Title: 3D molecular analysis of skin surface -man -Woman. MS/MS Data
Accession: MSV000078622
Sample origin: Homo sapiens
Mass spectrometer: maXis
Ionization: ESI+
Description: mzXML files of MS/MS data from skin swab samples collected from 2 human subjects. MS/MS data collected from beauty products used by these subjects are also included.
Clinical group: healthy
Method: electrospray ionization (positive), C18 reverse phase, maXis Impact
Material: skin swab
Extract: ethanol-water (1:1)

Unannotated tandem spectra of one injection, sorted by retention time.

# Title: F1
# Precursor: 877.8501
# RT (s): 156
# Peak m/z	rel. int.
199.072	10000
323.148	7740
460.780	7580
574.449	7260
617.039	8065
718.900	9674
793.306	8065
817.886	7905
837.211	9515
859.934	9029

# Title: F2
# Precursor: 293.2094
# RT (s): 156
# Peak m/z	rel. int.
92.006	5416
98.095	5556
105.100	6802
128.986	5693
142.131	7502
160.137	10000
183.002	7635
250.081	7362
269.126	7362
275.120	6389

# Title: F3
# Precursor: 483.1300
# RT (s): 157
# Peak m/z	rel. int.
167.078	8706
177.072	7902
209.103	9678
226.036	8385
249.078	10000
265.080	8063
312.105	7902
370.198	9189
397.167	9839
399.148	8063

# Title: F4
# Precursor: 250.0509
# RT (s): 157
# Peak m/z	rel. int.
130.010	4019
164.031	3831
177.072	4111
185.043	5234
193.097	4111
202.931	3738
205.088	3738
232.083	10000
245.043	4207
248.099	4111

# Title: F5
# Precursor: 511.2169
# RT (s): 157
# Peak m/z	rel. int.
137.022	8681
167.075	10000
227.009	9624
232.994	9624
253.139	8681
254.033	9808
261.120	8489
450.966	9808
463.060	8489
508.916	9057

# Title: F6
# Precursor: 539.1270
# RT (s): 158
# Peak m/z	rel. int.
155.002	8728
273.110	9087
283.149	8181
374.102	7635
396.093	9087
409.311	8728
410.205	7994
451.959	10000
489.501	7815
499.497	8728

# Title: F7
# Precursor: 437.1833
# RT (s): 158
# Peak m/z	rel. int.
106.055	8629
109.120	9408
139.082	8430
181.058	9215
243.091	10000
272.167	8237
293.140	8037
309.152	8037
379.250	8037
416.244	8237

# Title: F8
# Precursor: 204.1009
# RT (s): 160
# Peak m/z	rel. int.
87.090	2051
101.950	1538
133.050	2051
142.991	1282
154.030	1794
158.121	10000
159.001	615
159.122	2051
184.961	1692
193.994	1641

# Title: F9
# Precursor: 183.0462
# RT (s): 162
# Peak m/z	rel. int.
95.057	4414
97.969	2827
100.934	2966
121.108	3447
123.046	2966
125.026	3035
137.057	3103
141.958	4758
155.071	10000
181.168	4827

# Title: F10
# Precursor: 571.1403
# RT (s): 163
# Peak m/z	rel. int.
79.958	5186
181.050	10000
182.051	5278
279.122	5000
283.089	4629
325.097	5186
329.197	5186
343.098	6851
521.237	4629
569.208	6758

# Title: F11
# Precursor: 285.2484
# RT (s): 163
# Peak m/z	rel. int.
108.038	8667
122.107	7500
141.096	8167
173.036	10000
184.064	9333
207.140	9667
209.118	8667
249.147	8000
269.204	7833
283.121	8500

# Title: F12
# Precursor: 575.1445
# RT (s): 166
# Peak m/z	rel. int.
167.078	7083
181.047	6390
205.060	6807
221.109	6390
261.107	8752
279.135	6528
287.046	6110
288.140	6110
425.100	10000
538.159	6807

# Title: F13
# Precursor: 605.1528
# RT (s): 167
# Peak m/z	rel. int.
169.085	7932
185.097	8450
233.094	7242
250.119	9481
259.089	7242
297.154	8792
375.173	7071
460.132	8450
582.154	10000
603.584	7932

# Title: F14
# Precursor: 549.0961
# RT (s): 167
# Peak m/z	rel. int.
178.984	7704
203.113	8524
241.001	8689
254.148	8359
267.916	10000
387.025	9180
419.507	9835
480.491	8689
507.975	9510
534.693	8849

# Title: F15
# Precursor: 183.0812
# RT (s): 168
# Peak m/z	rel. int.
111.970	5519
140.966	8620
141.962	5690
149.053	10000
156.067	9658
158.906	7930
159.966	8278
162.998	6899
165.001	10000
181.048	6551

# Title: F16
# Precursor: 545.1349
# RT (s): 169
# Peak m/z	rel. int.
175.076	6264
182.085	5864
261.065	6398
281.137	5997
372.983	7465
390.749	8132
469.575	7999
472.114	6531
480.483	10000
489.475	6798

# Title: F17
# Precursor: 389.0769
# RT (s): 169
# Peak m/z	rel. int.
131.049	7144
148.046	8569
183.112	7303
189.057	7774
215.093	6985
335.185	7144
348.194	6985
371.658	8410
372.150	9523
373.102	10000

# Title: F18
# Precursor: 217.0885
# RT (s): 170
# Peak m/z	rel. int.
131.056	6453
159.079	10000
161.066	8391
170.023	7422
174.069	9840
176.932	5325
193.009	7263
197.047	6613
198.006	5809
199.100	6453

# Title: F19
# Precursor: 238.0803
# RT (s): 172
# Peak m/z	rel. int.
103.057	5000
105.051	3425
116.968	3836
120.084	8970
121.045	4247
121.086	8769
151.122	3629
167.086	3425
170.977	3973
192.105	10000

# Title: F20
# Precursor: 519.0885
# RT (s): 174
# Peak m/z	rel. int.
163.980	9814
200.986	8518
228.075	9073
275.034	9073
302.966	9446
365.080	8518
366.090	10000
429.227	8332
431.038	9073
470.188	9627

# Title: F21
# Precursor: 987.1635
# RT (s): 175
# Peak m/z	rel. int.
180.978	1632
205.049	1487
343.130	1604
505.136	10000
506.128	2070
507.123	1691
519.127	1545
701.249	1661
758.055	1545
860.087	1604

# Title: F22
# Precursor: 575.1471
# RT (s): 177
# Peak m/z	rel. int.
149.011	7861
159.117	8038
199.066	10000
265.139	7498
287.064	8749
300.156	9112
501.127	8927
532.152	9289
572.634	8394
573.206	8927

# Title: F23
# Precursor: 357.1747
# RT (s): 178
# Peak m/z	rel. int.
99.048	9340
119.089	8687
124.127	9340
232.839	9177
250.160	9014
290.011	9837
316.104	8687
339.223	9503
355.109	10000
355.183	9177

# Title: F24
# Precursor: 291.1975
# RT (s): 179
# Peak m/z	rel. int.
140.107	5825
142.124	9116
158.117	5190
160.136	8354
259.178	6201
271.200	5571
273.217	10000
274.233	6455
282.132	8228
289.151	6455

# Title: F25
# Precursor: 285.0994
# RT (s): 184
# Peak m/z	rel. int.
103.016	5913
117.095	10000
125.133	7463
141.086	6055
147.084	7747
193.098	7321
217.103	6478
217.208	6759
271.160	6759
283.138	7321

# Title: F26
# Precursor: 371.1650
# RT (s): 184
# Peak m/z	rel. int.
133.104	10000
135.084	4958
137.098	9917
138.102	7236
147.120	4878
191.145	9351
209.156	9756
328.201	4714
369.224	5366
369.345	4878

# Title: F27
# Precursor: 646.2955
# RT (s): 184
# Peak m/z	rel. int.
170.839	7421
215.152	10000
281.187	7421
402.128	7582
426.111	7738
538.935	8223
581.842	7738
612.973	7098
617.870	8384
639.378	9031

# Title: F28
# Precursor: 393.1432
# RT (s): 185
# Peak m/z	rel. int.
167.078	8278
209.970	8447
219.039	7590
253.089	10000
285.151	8103
309.918	7934
334.172	8799
339.193	6897
352.183	7590
375.173	7590

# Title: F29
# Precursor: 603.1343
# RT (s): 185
# Peak m/z	rel. int.
177.061	7588
296.119	7588
298.992	9483
331.117	8450
416.046	8450
551.662	7588
557.689	10000
558.230	8104
566.607	8621
595.292	9654

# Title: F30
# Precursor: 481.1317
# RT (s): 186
# Peak m/z	rel. int.
137.062	10000
153.073	3933
193.067	3467
272.043	3799
285.127	5469
303.936	3401
311.047	3533
317.978	3533
337.078	3667
479.401	3401

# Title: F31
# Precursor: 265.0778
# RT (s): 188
# Peak m/z	rel. int.
115.059	3572
117.039	3999
145.070	5713
171.954	4429
173.060	9429
190.074	3857
199.052	3428
205.090	10000
217.085	4500
219.113	3787

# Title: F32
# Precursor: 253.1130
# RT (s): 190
# Peak m/z	rel. int.
153.026	10000
165.096	9813
196.207	8907
199.077	8907
212.092	8907
213.945	9087
224.093	9454
251.089	8728
251.124	8361
253.111	9454

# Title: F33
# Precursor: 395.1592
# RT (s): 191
# Peak m/z	rel. int.
151.076	5289
169.088	4598
191.117	4827
195.121	5518
208.787	5747
243.032	5402
311.163	5057
331.127	4711
393.189	10000
395.163	8388

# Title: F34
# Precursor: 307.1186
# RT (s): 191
# Peak m/z	rel. int.
127.041	6203
185.048	6329
210.077	5951
248.080	5951
260.098	7346
277.054	6963
282.035	6203
291.127	6963
305.106	6963
305.146	10000

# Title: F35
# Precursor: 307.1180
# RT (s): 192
# Peak m/z	rel. int.
98.980	5862
129.025	5169
174.970	4943
191.026	5057
197.973	6205
218.874	5518
268.102	6205
276.052	6434
289.147	5057
305.145	10000

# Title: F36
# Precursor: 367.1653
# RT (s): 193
# Peak m/z	rel. int.
155.099	6075
207.094	6429
226.126	5357
251.225	6313
288.167	5478
312.699	6075
324.112	7739
340.216	5119
365.131	5240
365.186	10000

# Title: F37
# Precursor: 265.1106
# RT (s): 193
# Peak m/z	rel. int.
98.858	6462
100.994	6217
131.882	7195
169.054	6950
174.989	6095
201.033	5611
209.118	6706
216.994	6828
249.149	10000
263.130	8656

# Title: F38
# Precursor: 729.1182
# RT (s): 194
# Peak m/z	rel. int.
142.905	6229
181.050	10000
245.037	5714
271.101	5841
298.187	6621
365.085	5974
401.127	7009
412.505	5714
542.122	6489
666.108	9868

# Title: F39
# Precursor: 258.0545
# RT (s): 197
# Peak m/z	rel. int.
133.093	7306
166.012	8098
182.926	7462
221.017	10000
225.026	7462
226.102	8098
230.062	8416
231.108	7619
239.154	8572
256.258	6509

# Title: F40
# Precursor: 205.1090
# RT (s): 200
# Peak m/z	rel. int.
95.091	6712
115.969	5207
117.986	4659
124.959	4932
145.044	6167
169.960	4932
178.120	10000
183.128	6030
189.862	7535
192.067	7535

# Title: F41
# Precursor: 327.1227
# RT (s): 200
# Peak m/z	rel. int.
95.087	2549
195.908	2500
209.218	2400
238.988	2500
259.062	3049
267.265	2749
285.280	10000
286.274	2400
306.978	2800
325.197	4299

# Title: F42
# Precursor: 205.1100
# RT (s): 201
# Peak m/z	rel. int.
75.052	978
122.943	998
147.004	919
156.188	1174
161.100	1057
172.011	1057
176.143	900
178.123	10000
179.125	1096
196.134	900

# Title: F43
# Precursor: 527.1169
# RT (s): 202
# Peak m/z	rel. int.
125.057	2874
153.073	2659
181.053	10000
182.055	2874
217.049	3032
233.084	2925
325.094	2659
347.143	2659
462.669	2659
510.177	2820

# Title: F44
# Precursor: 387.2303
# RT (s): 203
# Peak m/z	rel. int.
128.986	3953
159.091	3953
205.076	4033
205.133	10000
208.088	4758
309.098	3953
351.189	3872
365.092	3708
385.292	3467
385.655	3628

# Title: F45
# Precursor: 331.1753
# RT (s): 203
# Peak m/z	rel. int.
103.058	8333
153.127	9167
208.887	8125
219.967	7292
230.996	10000
240.075	8333
245.117	9792
287.164	8750
295.194	8333
315.089	8333

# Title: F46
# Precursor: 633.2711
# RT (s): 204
# Peak m/z	rel. int.
284.852	8138
307.093	8645
309.081	8474
405.193	9322
406.318	8986
427.248	8815
428.916	8815
571.090	8474
630.825	8308
631.374	10000

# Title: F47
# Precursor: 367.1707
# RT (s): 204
# Peak m/z	rel. int.
109.066	6072
175.107	7086
217.085	7214
238.133	6959
251.122	5568
265.148	7468
266.153	5695
299.218	5568
309.170	10000
365.191	8732

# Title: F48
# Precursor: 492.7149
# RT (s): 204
# Peak m/z	rel. int.
223.092	6145
247.043	6430
296.162	6145
301.111	6715
371.094	6570
403.117	6430
430.892	6145
461.262	8285
488.782	10000
489.944	6570

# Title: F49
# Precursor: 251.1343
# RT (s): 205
# Peak m/z	rel. int.
125.987	8231
132.976	9607
136.076	9214
188.034	8231
193.072	10000
204.083	8231
204.922	8821
208.013	6860
232.074	7057
249.156	6664

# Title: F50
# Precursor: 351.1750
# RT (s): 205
# Peak m/z	rel. int.
160.141	3668
171.800	3668
173.009	3668
198.962	4584
201.137	4250
230.080	4250
235.100	3916
328.853	4000
349.186	8582
351.180	10000

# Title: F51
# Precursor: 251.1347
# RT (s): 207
# Peak m/z	rel. int.
137.094	6896
144.006	7758
161.012	7239
170.114	8963
195.071	8620
207.007	7414
207.185	7758
224.047	9138
249.114	8101
249.146	10000

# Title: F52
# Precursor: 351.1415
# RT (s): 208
# Peak m/z	rel. int.
182.224	6714
206.061	6319
243.174	6581
291.116	7238
295.160	5923
299.239	8028
315.064	6319
333.176	8685
336.186	5923
349.134	10000

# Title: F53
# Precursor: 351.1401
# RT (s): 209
# Peak m/z	rel. int.
116.998	5447
121.042	6668
181.816	6445
186.977	5779
209.892	5447
235.092	9891
275.169	5889
293.137	10000
307.174	5556
340.153	5665

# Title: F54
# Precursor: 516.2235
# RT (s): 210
# Peak m/z	rel. int.
135.119	8458
186.129	8844
202.095	9615
210.082	8654
212.178	10000
272.199	9804
279.054	9425
427.117	8844
447.068	9425
513.798	8844

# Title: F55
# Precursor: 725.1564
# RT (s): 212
# Peak m/z	rel. int.
147.079	4799
323.229	4902
331.061	4799
364.146	5402
391.082	5402
399.072	4701
450.171	4799
553.148	5098
690.835	6300
721.378	10000

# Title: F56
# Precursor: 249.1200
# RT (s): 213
# Peak m/z	rel. int.
153.036	7015
176.923	7896
191.067	5615
207.033	5437
212.149	9119
213.101	10000
219.198	9823
231.132	7370
237.029	6489
247.137	7015

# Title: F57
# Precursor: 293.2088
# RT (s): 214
# Peak m/z	rel. int.
142.121	1451
143.136	1548
158.119	1387
160.135	10000
161.143	1548
167.144	1710
259.783	1420
273.210	1613
291.123	1451
291.238	1451

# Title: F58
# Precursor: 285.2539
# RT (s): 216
# Peak m/z	rel. int.
191.188	6222
199.130	5734
202.098	5613
223.095	6952
223.128	5613
223.196	7439
264.190	6343
265.086	6222
265.277	5855
283.160	10000

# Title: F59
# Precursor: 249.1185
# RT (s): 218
# Peak m/z	rel. int.
94.004	8002
159.119	7094
184.045	7277
205.105	8368
207.030	7639
209.120	9276
210.120	6732
232.086	8185
233.121	10000
247.137	6732

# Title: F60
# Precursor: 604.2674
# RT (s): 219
# Peak m/z	rel. int.
153.110	8909
165.060	8000
219.062	8364
227.069	7636
311.110	9636
351.256	8364
413.977	9273
455.052	8000
474.164	10000
585.278	8000

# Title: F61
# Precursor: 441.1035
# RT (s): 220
# Peak m/z	rel. int.
102.068	8486
122.064	10000
234.152	8028
268.127	9243
285.164	8332
319.080	8028
339.121	8486
402.267	8486
422.957	9093
439.229	9093

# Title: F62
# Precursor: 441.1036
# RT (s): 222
# Peak m/z	rel. int.
119.088	8443
133.086	8128
163.109	7661
254.086	7346
338.112	7346
350.056	10000
383.142	8443
384.193	7500
401.122	8911
439.253	8443

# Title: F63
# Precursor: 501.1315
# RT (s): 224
# Peak m/z	rel. int.
137.979	2207
245.142	2793
259.097	1982
380.984	2162
406.974	2162
441.149	10000
442.149	3918
451.049	2028
459.164	2478
471.097	1982

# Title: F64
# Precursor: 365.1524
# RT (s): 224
# Peak m/z	rel. int.
123.084	6403
167.068	5392
219.112	5279
249.117	5619
300.193	6066
305.138	5055
343.357	5503
349.204	6514
357.000	5840
363.177	10000

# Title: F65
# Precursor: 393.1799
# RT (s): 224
# Peak m/z	rel. int.
140.999	2456
142.071	3801
171.106	2866
196.137	2632
225.118	2983
259.068	3333
370.243	3333
371.101	2515
391.207	10000
391.295	2690

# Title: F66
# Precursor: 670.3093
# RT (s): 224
# Peak m/z	rel. int.
251.129	3967
339.144	4443
509.301	3809
554.295	3650
582.205	5479
638.410	3967
667.134	3809
667.278	3967
667.916	10000
668.718	4919

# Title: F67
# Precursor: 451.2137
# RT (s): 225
# Peak m/z	rel. int.
113.033	8912
122.117	7998
167.108	8912
223.077	8912
223.101	10000
391.972	9271
408.984	8362
409.111	8727
431.255	9091
449.250	9271

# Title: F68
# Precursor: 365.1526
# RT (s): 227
# Peak m/z	rel. int.
117.099	5441
195.152	5819
207.113	5567
233.180	10000
283.319	6832
315.824	6076
324.956	5441
339.361	5693
363.144	8101
363.212	8983

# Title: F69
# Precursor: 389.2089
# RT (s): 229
# Peak m/z	rel. int.
129.894	7925
149.024	7277
210.122	7407
237.112	10000
258.176	5588
278.068	7143
294.060	8055
357.132	6106
385.085	8574
387.232	8185

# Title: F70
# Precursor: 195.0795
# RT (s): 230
# Peak m/z	rel. int.
119.052	6714
128.142	10000
133.105	6566
135.121	7311
151.112	6117
161.065	8505
164.993	5969
174.983	7015
181.058	7163
193.166	5969

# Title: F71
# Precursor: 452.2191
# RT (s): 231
# Peak m/z	rel. int.
196.963	6106
207.099	5458
209.079	5846
246.094	6493
267.063	6238
335.182	6886
414.252	7273
433.254	6493
436.275	6238
450.247	10000

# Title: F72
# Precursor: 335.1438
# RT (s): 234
# Peak m/z	rel. int.
141.164	7638
186.064	9453
194.929	5273
213.089	7456
248.164	8549
249.049	6002
277.146	4909
292.193	10000
333.170	6545
333.212	9271

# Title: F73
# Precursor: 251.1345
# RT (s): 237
# Peak m/z	rel. int.
92.858	8592
107.982	7812
109.043	9842
145.968	6875
154.962	10000
169.852	8279
204.083	6404
220.183	6717
233.160	8438
249.169	7029

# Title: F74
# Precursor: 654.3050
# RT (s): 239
# Peak m/z	rel. int.
96.091	3630
155.106	3630
163.079	3777
265.183	3853
328.708	3259
380.118	4221
385.126	4519
635.212	3926
651.178	3333
651.376	10000

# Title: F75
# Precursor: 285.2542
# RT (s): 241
# Peak m/z	rel. int.
111.912	7418
128.950	7418
171.140	7242
182.098	8969
194.002	7588
225.040	7418
239.157	10000
255.122	7588
265.258	8103
267.105	10000

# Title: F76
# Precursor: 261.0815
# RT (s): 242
# Peak m/z	rel. int.
143.069	10000
146.084	9676
158.963	7421
173.015	6610
195.057	9676
207.105	5483
223.045	7903
227.846	7255
239.037	7738
245.102	7421

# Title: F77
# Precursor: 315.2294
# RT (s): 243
# Peak m/z	rel. int.
92.994	1165
129.077	1190
143.095	1266
203.098	1165
206.095	1469
212.202	10000
213.193	1747
216.148	1292
281.103	1367
313.214	1190

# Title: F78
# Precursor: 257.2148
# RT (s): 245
# Peak m/z	rel. int.
127.113	6167
173.209	6167
175.115	7333
213.183	5833
217.100	5833
230.114	9500
237.131	10000
239.170	9333
251.143	7000
255.243	6167

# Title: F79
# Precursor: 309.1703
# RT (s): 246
# Peak m/z	rel. int.
135.047	3604
216.019	3513
247.126	4055
251.168	3784
299.150	3875
303.101	3965
307.157	3154
307.180	10000
307.216	4775
307.258	4414

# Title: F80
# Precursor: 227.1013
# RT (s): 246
# Peak m/z	rel. int.
113.962	8979
131.006	6123
131.973	10000
155.081	7551
169.083	8775
175.147	5305
190.156	9390
207.142	7957
225.072	8369
225.105	7957

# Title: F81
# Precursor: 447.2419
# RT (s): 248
# Peak m/z	rel. int.
97.067	6710
118.961	8357
168.106	6710
220.180	6027
227.132	7397
314.313	6987
334.183	6027
381.047	6710
413.221	10000
444.867	6027

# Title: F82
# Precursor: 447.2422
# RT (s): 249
# Peak m/z	rel. int.
153.073	6278
154.908	7091
347.055	8253
348.194	6743
354.131	10000
371.125	6627
394.234	6278
428.175	7091
433.207	6627
445.214	8838

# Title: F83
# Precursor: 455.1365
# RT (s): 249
# Peak m/z	rel. int.
144.102	6285
171.102	7711
177.051	5998
202.098	6285
265.064	6285
289.225	5998
299.250	10000
350.191	7999
416.281	6426
453.213	7858

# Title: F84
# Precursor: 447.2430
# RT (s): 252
# Peak m/z	rel. int.
147.081	4398
161.131	4802
200.050	4299
205.048	5000
259.014	4901
269.230	5099
271.147	4501
301.142	4200
399.152	4398
447.243	10000

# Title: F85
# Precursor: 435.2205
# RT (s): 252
# Peak m/z	rel. int.
180.079	6365
205.048	6215
234.088	10000
242.018	6365
252.225	6365
329.030	6667
332.091	6215
357.362	7426
375.211	6968
432.251	7125

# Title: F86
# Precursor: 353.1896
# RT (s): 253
# Peak m/z	rel. int.
176.069	3145
218.174	5472
237.170	2955
242.805	3018
259.171	3773
304.102	3521
306.094	2955
320.089	3710
351.209	10000
353.194	7421

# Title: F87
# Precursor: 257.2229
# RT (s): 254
# Peak m/z	rel. int.
135.119	4826
152.901	10000
173.156	5170
175.094	5344
195.104	6553
200.991	3277
209.146	8447
215.925	7929
237.228	8277
253.865	6032

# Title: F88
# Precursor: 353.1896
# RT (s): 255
# Peak m/z	rel. int.
101.956	4868
110.041	3716
238.146	3804
285.060	3893
293.123	3451
321.108	4335
336.263	3539
351.036	3274
351.214	10000
351.305	3716

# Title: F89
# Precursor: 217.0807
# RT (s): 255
# Peak m/z	rel. int.
151.972	10000
201.183	7233
215.096	8935
215.119	7444

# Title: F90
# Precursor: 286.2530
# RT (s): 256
# Peak m/z	rel. int.
111.845	8244
136.127	9298
141.138	9298
151.107	8771
179.060	8947
210.019	9122
235.027	9473
243.230	9298
265.112	10000
266.098	8596

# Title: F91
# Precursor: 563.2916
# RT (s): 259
# Peak m/z	rel. int.
193.086	7118
222.125	8179
373.167	10000
390.131	6663
392.840	7274
405.182	7274
465.255	6663
547.284	7424
561.026	9239
561.338	6818

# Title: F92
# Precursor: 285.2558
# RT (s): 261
# Peak m/z	rel. int.
104.077	7599
128.003	8602
149.137	7599
161.857	10000
212.005	6401
217.021	7398
223.039	9599
242.242	6401
247.238	8602
267.203	8201

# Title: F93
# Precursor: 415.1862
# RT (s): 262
# Peak m/z	rel. int.
165.098	6270
181.056	6779
207.105	7793
228.129	7455
239.047	7117
354.022	6608
371.114	6946
385.710	7793
412.198	7626
413.383	10000

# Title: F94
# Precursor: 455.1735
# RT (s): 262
# Peak m/z	rel. int.
140.074	6716
267.132	6865
323.159	6865
331.714	7316
337.162	7465
360.771	6716
410.140	7316
428.909	10000
436.691	6716
453.270	8658

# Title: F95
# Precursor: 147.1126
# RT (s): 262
# Peak m/z	rel. int.
89.121	3982
104.052	3518
111.110	5093
120.112	10000
125.011	5093
129.116	9814
130.010	4907
132.065	2778
141.143	4260
144.987	2871

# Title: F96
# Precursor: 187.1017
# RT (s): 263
# Peak m/z	rel. int.
125.989	7303
130.098	7618
145.106	7303
145.935	10000
146.934	8414
147.978	8092
163.121	8256
164.118	7618
168.077	7461
184.980	8888

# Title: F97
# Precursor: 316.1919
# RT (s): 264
# Peak m/z	rel. int.
107.051	6970
219.239	10000
224.211	6515
275.064	5906
275.120	4546
283.173	5454
289.147	6820
293.167	5000
296.057	4695
310.689	5906

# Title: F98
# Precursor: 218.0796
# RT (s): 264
# Peak m/z	rel. int.
85.893	3636
107.053	3719
121.119	2728
128.989	3140
131.001	3307
177.092	10000
185.026	4380
188.084	3224
201.002	3471
216.142	3307

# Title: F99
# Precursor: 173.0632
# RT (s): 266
# Peak m/z	rel. int.
158.122	10000
171.063	9751

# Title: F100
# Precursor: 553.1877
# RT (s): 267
# Peak m/z	rel. int.
124.087	6420
265.144	6788
285.113	8394
307.094	7161
462.520	7404
527.004	7036
535.001	7529
547.030	8026
547.277	7161
550.316	10000
